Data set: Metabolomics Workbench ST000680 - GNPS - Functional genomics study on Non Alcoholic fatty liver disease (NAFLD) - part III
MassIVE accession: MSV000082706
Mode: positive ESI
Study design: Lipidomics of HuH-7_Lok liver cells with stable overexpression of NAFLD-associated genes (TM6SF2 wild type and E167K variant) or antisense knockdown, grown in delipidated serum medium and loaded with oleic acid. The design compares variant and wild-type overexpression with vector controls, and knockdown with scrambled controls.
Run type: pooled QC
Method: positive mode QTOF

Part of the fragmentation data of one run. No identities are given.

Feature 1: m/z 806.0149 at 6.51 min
184.0733  59, 622.5522  5, 623.4711  14, 623.4988  73, 718.5682  9, 746.4818  14, 747.4764  23, 747.5075  35, 747.5541  6, 784.5732  100, 784.6088  25, 785.5569  15, 785.5953  58, 797.6168  12.

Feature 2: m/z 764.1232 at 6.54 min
184.0732  7, 373.1057  2, 559.5065  5, 579.5352  100, 581.4905  2, 623.5129  13, 705.4637  11, 705.4932  18, 735.4755  2, 753.6270  3, 757.5523  4.

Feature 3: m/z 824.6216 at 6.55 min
184.0730  35, 185.0779  6, 765.4432  2, 766.5713  100, 821.9677  3.

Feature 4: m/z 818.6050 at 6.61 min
184.0728  20, 760.5830  63, 818.6060  100.

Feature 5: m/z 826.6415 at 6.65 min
184.0724  23, 185.0776  1, 602.5140  2, 725.5176  3, 766.5702  6, 766.5971  2, 766.6287  2, 768.5877  100, 768.6574  2, 794.6405  1, 810.5947  1, 826.6300  85.

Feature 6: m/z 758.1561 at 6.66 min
86.0988  1, 125.0000  3, 184.0729  100, 185.0760  3, 739.6066  2.

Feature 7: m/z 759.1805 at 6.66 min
86.0967  1, 124.9996  3, 184.0728  100, 185.0744  13, 186.0793  2, 740.6027  2, 757.1810  2.

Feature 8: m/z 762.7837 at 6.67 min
86.0981  2, 125.0002  6, 184.0728  100, 185.0758  53, 186.0773  26, 497.3409  2, 760.1536  11.

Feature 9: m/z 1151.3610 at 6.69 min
184.0744  6, 577.5112  2, 599.5073  5, 723.4741  5, 723.5078  4, 758.6292  2, 760.5833  82, 761.5670  2, 761.5787  2, 761.5953  2, 774.6064  1, 779.6111  1, 780.5955  1, 782.5601  100, 783.5545  4, 783.5751  2, 1147.6848  1.

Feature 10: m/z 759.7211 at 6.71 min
124.9989  3, 184.0728  100, 185.0757  20, 186.0764  4, 741.6211  3.

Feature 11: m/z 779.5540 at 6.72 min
184.0712  8, 478.3240  22, 478.3440  7, 504.3437  11, 504.3702  4, 577.5275  6, 596.5397  38, 609.5107  7, 610.5258  10, 638.4272  6, 638.4979  4, 638.5396  23, 638.5912  5, 651.4275  7, 720.4844  5, 720.5228  100, 744.6281  7, 760.5969  8.

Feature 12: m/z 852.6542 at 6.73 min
184.0731  11, 794.6003  100, 834.5800  1, 834.6082  2, 852.6489  25.

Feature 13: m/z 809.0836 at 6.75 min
146.9822  12, 184.0730  100, 467.2582  10, 603.5177  10, 603.5434  18, 625.5164  91, 626.4968  8, 626.5295  21, 749.5069  66, 749.5326  25, 750.4943  16, 760.5867  4, 761.6204  6, 782.5528  9, 786.5513  4, 786.5967  36, 786.6436  6, 787.5756  7, 788.6368  4, 806.0089  8, 807.0669  5.

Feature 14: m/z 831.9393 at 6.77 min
124.9987  2, 146.9798  3, 184.0734  34, 341.3209  4, 627.5348  18, 648.5112  2, 648.5668  20, 648.5887  2, 649.5101  75, 772.5416  3, 772.5706  33, 773.5098  50, 773.5618  3, 773.5832  4, 773.6155  4, 786.6040  6, 786.6175  3, 810.5542  4, 810.6017  77, 811.5990  100, 812.5889  6, 812.6246  18.

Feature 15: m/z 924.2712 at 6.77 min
147.0665  1, 207.0320  1, 221.0857  1, 223.0624  2, 266.9989  3, 281.0512  6, 297.0805  2, 341.0167  9, 355.0692  26, 371.1011  23, 415.0423  1, 429.0869  21, 445.1199  14, 503.1057  3, 519.1358  3, 577.1267  1, 651.1496  2, 889.2313  13, 924.2674  100.

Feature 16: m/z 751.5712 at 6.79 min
203.1758  6, 269.2285  5, 361.2742  83, 362.2767  100, 364.2664  5, 387.2908  13, 388.2907  14, 390.2772  65, 391.2785  71, 464.3069  4, 465.3199  5, 484.2825  8, 485.2831  11, 609.5198  6, 610.5266  74, 733.5329  13.

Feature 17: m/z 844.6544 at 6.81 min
184.0732  10, 786.5989  100, 844.6469  27.

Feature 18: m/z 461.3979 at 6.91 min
57.0746  2, 149.0997  1, 165.0908  20, 181.0848  1, 205.1232  5, 283.3124  4, 401.3346  15, 429.3709  35, 429.3983  9, 430.3665  8, 461.3940  100.

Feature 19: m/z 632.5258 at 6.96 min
119.0832  1, 133.1000  1, 135.1197  1, 161.1299  1, 163.1454  2, 173.1368  1, 243.2141  3, 245.2231  1, 261.2255  6, 317.2556  3, 335.2623  22, 337.2743  34, 339.2863  4, 523.4702  1, 559.4409  1, 597.4827  100, 615.4980  66, 632.5246  77.

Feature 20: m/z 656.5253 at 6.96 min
79.0554  3, 121.0978  1, 128.0657  4, 131.0813  2, 187.1450  2, 199.1402  3, 224.9517  4, 269.2311  10, 281.0158  14, 293.2270  6, 309.0417  5, 311.2388  12, 311.2591  43, 335.2525  7, 335.2718  3, 337.2792  25, 359.2614  12, 383.2788  2, 591.3832  19, 621.4402  2, 621.4713  27, 621.5135  32, 639.4874  24, 639.5096  26, 656.5172  100.

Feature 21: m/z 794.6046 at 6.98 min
184.0731  14, 554.3498  1, 653.5464  32, 792.0551  1, 794.5978  100.

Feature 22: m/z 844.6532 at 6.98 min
184.0732  12, 786.5972  100.

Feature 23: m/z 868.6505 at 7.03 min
184.0714  10, 807.9687  1, 809.5308  2, 809.5619  1, 810.5975  100, 812.5914  2, 812.6272  2, 850.6467  2, 868.6488  47.

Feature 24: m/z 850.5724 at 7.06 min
184.0723  8, 667.4985  1, 667.5806  1, 709.5132  1, 762.6210  1, 763.6046  3, 763.6386  1, 768.5795  3, 790.4915  1, 790.5267  1, 791.4974  13, 791.5569  2, 792.5837  1, 794.5535  1, 794.6073  8, 794.6583  1, 850.5692  100.

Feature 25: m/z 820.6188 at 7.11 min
184.0732  19, 762.5977  65, 820.6213  100.

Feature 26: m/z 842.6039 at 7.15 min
184.0725  25, 680.6172  2, 782.6081  2, 783.5337  9, 784.5810  5, 784.6246  2, 786.6011  100.

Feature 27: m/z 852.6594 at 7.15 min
184.0728  12, 301.1432  4, 574.5156  84, 763.5969  1, 765.6318  1, 784.5691  3, 786.6270  2, 794.6062  100, 796.6024  2, 852.6541  75.

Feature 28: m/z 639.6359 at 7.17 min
88.1131  17, 264.2709  4, 534.5273  19, 552.5265  6, 566.2697  1, 621.5997  1, 622.3098  23, 622.3970  5, 639.6323  100.

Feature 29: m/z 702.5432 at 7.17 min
135.1161  1, 265.2519  1, 266.2890  1, 279.2626  2, 280.2594  1, 308.2982  1, 311.2548  3, 311.2704  1, 313.2707  7, 339.2862  26, 364.2629  13, 390.2745  5, 392.2945  1, 392.3091  1, 420.2935  2, 436.2696  1, 436.2985  1, 462.2796  1, 462.3006  3, 561.5265  10, 684.5380  2, 702.5392  100.

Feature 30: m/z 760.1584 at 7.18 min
86.0986  2, 125.0010  3, 184.0732  100, 185.0774  3, 741.6200  4, 757.2075  1.

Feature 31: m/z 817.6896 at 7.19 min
125.0031  2, 184.0727  55, 447.3295  1, 465.3357  3, 465.3560  4, 634.5218  1, 758.4924  2, 758.5192  4, 758.5982  4, 759.5233  4, 759.5562  11, 759.6321  100, 761.5883  6, 761.6042  4, 799.6702  8.

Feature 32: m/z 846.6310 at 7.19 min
184.0725  12, 788.6134  100.

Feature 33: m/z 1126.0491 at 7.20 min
574.5189  100, 1126.0458  30.

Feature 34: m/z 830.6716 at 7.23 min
184.0726  18, 185.0741  1, 772.6180  100, 774.6100  2, 830.6711  71.

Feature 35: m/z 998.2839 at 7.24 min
207.0325  1, 221.0836  1, 223.0631  1, 266.9966  2, 281.0505  6, 297.0827  1, 341.0173  6, 355.0695  20, 371.1003  21, 415.0354  1, 429.0858  15, 445.1178  14, 503.1051  9, 519.1343  3, 593.1537  1, 651.1417  1, 725.1605  1, 741.1934  1, 947.2233  1, 963.2455  14, 995.0806  1, 998.2854  100.

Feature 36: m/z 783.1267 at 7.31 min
124.9994  6, 184.0729  100, 184.0933  4, 641.5667  24, 723.5557  79, 724.5809  13.

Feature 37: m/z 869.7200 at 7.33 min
184.0731  18, 784.5711  2, 809.6326  2, 811.5919  7, 811.6606  100, 812.6147  2, 813.6149  20.

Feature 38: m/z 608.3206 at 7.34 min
121.1007  1, 161.1330  1, 173.1329  1, 214.1704  1, 223.0560  2, 224.0552  1, 225.0562  1, 233.2176  1, 243.2097  2, 261.2090  1, 261.2238  2, 271.2062  1, 272.2069  1, 273.2107  1, 279.1198  2, 280.1160  5, 281.1191  4, 298.1259  1, 311.2612  3, 313.2722  14, 335.1725  1, 335.2587  6, 336.1801  2, 337.1826  3, 337.2691  3, 337.2852  1, 338.1860  2, 339.2898  2, 418.1492  1, 495.1979  1, 496.1976  1, 552.2497  1, 573.4846  62, 591.4819  2, 591.5024  10, 608.3230  100.

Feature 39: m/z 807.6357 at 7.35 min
184.0733  1, 579.5218  1, 624.5627  14, 748.5562  19, 805.0751  1, 807.6328  100.

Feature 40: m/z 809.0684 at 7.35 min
86.1024  5, 125.0001  4, 146.9828  4, 184.0725  42, 185.0828  4, 624.5558  6, 624.5823  14, 625.5078  15, 625.5759  95, 626.5803  12, 650.5773  6, 721.5620  9, 748.5532  10, 749.5187  26, 749.5589  100, 750.5651  19, 751.5204  7, 781.6245  7, 783.6212  23, 784.5703  10, 784.6639  12, 809.0698  26.
